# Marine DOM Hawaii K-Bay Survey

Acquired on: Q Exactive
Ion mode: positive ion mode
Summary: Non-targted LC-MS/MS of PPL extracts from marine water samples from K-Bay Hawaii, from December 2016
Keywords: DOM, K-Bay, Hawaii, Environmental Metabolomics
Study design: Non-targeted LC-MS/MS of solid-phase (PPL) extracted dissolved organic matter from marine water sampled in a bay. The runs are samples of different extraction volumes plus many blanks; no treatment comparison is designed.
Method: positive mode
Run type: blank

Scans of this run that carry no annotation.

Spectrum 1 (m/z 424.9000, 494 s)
high (40-100%) | 90.9767 / 220.9348 / 288.9217

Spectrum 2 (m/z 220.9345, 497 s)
high (40-100%) | 90.9767 / 174.9850
mid (10-40%) | 119.0491 / 135.0444 / 163.0391 / 178.1227 / 198.0003
low (0-10%) | 91.0542 / 163.0750

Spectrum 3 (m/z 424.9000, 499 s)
high (40-100%) | 90.9767 / 220.9344 / 288.9221

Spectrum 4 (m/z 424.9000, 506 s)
high (40-100%) | 90.9767 / 220.9347 / 288.9210

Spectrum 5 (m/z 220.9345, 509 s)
high (40-100%) | 90.9767
mid (10-40%) | 91.0543 / 119.0493 / 163.0390 / 174.9851 / 178.1229 / 198.0008
low (0-10%) | 135.0441 / 163.0752

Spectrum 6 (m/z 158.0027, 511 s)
high (40-100%) | 97.0076 / 125.0025
mid (10-40%) | 90.9767 / 102.0913 / 106.9920
low (0-10%) | 78.9972 / 128.9508 / 135.9452 / 146.9615

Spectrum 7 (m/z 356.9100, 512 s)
high (40-100%) | 90.9767 / 220.9347
mid (10-40%) | 288.9212
low (0-10%) | 339.2289

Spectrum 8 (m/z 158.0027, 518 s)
high (40-100%) | 97.0076 / 106.9920 / 125.0025
mid (10-40%) | 90.9767 / 102.0914
low (0-10%) | 78.9973 / 128.9506 / 146.9611 / 148.0185

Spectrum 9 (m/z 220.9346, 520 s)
high (40-100%) | 90.9767 / 119.0492 / 178.1225
mid (10-40%) | 91.0544 / 163.0390 / 174.9850 / 198.0007
low (0-10%) | 135.0439 / 163.0754

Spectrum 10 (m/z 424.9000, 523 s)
high (40-100%) | 90.9767 / 220.9347 / 288.9220

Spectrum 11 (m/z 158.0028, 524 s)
high (40-100%) | 97.0077 / 125.0025
mid (10-40%) | 90.9767 / 102.0914 / 106.9920
low (0-10%) | 78.9972 / 128.9506 / 135.9454 / 146.9612 / 148.0185

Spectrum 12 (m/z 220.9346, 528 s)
high (40-100%) | 90.9767 / 178.1227
mid (10-40%) | 91.0543 / 119.0492 / 135.0439 / 163.0391 / 174.9850 / 198.0009
low (0-10%) | 163.0754

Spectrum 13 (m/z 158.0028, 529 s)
high (40-100%) | 97.0077 / 106.9920 / 125.0025
mid (10-40%) | 90.9767 / 102.0914 / 128.9506
low (0-10%) | 78.9973 / 146.9614

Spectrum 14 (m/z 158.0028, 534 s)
high (40-100%) | 97.0076 / 106.9920 / 125.0025
mid (10-40%) | 90.9767 / 102.0913
low (0-10%) | 78.9973 / 128.9507 / 135.9452 / 146.9610 / 148.0185

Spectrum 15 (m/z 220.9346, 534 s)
high (40-100%) | 90.9767
mid (10-40%) | 91.0540 / 119.0493 / 163.0392 / 174.9851 / 178.1224 / 198.0009
low (0-10%) | 135.0439 / 163.0754

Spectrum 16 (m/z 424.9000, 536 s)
high (40-100%) | 90.9767 / 220.9348 / 288.9206

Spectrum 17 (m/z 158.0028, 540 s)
high (40-100%) | 97.0076 / 106.9919 / 125.0025
mid (10-40%) | 90.9767 / 102.0913 / 128.9507
low (0-10%) | 78.9972 / 135.9453 / 146.9611

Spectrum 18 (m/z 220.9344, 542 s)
high (40-100%) | 90.9767
mid (10-40%) | 91.0540 / 119.0491 / 135.0445 / 163.0391 / 163.0754 / 174.9850 / 178.1226 / 198.0010

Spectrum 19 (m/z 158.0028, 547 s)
high (40-100%) | 97.0076 / 125.0025
mid (10-40%) | 90.9767 / 102.0914 / 106.9919
low (0-10%) | 78.9972 / 128.9507 / 135.9456 / 146.9611

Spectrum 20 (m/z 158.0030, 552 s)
high (40-100%) | 97.0076 / 125.0025
mid (10-40%) | 90.9767 / 102.0913 / 106.9920
low (0-10%) | 78.9972 / 128.9506 / 135.9451 / 146.9618 / 148.0179 / 153.9560

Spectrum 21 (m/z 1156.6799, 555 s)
high (40-100%) | 86.0965 / 212.1652 / 214.0823
mid (10-40%) | 184.1699 / 425.2404 / 443.2468 / 538.3238
low (0-10%) | 75.0874 / 83.0280 / 172.0009 / 213.1685 / 232.0924 / 283.0676 / 327.1683 / 338.2075 / 351.8727 / 567.8981 / 601.3481 / 612.2485 / 933.3085 / 984.0213

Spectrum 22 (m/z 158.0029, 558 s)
high (40-100%) | 90.9767 / 97.0076 / 106.9920 / 125.0025
mid (10-40%) | 102.0914 / 128.9510
low (0-10%) | 78.9971 / 117.9594 / 135.9452 / 146.9615 / 148.0185 / 153.9559

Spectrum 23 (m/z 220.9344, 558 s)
high (40-100%) | 90.9767 / 119.0492 / 178.1226
mid (10-40%) | 163.0390 / 163.0757 / 174.9850 / 198.0015
low (0-10%) | 91.0543 / 135.0439

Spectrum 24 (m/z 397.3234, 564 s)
high (40-100%) | 379.3140
mid (10-40%) | 380.3173 / 397.3226
low (0-10%) | 90.9765

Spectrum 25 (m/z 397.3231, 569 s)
high (40-100%) | 379.3141 / 380.3163
mid (10-40%) | 397.3254

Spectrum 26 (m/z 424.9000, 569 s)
high (40-100%) | 90.9767 / 220.9351 / 288.9206

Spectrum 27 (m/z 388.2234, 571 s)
high (40-100%) | 132.0444 / 297.1234
mid (10-40%) | 184.8889 / 251.0812 / 298.1253
low (0-10%) | 113.0601 / 133.0472 / 178.0856 / 252.0829 / 332.1349

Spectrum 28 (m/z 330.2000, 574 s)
high (40-100%) | 124.0869 / 165.1131 / 207.1242
mid (10-40%) | 90.9768 / 98.9841 / 148.0874 / 166.0976 / 171.0140 / 220.9346
low (0-10%) | 87.0100 / 95.0847 / 110.8424 / 153.0048 / 208.1267 / 239.1124 / 269.2676

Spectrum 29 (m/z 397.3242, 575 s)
high (40-100%) | 379.3140 / 380.3163 / 397.3249

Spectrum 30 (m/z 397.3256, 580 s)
high (40-100%) | 379.3142 / 380.3168
mid (10-40%) | 397.3239
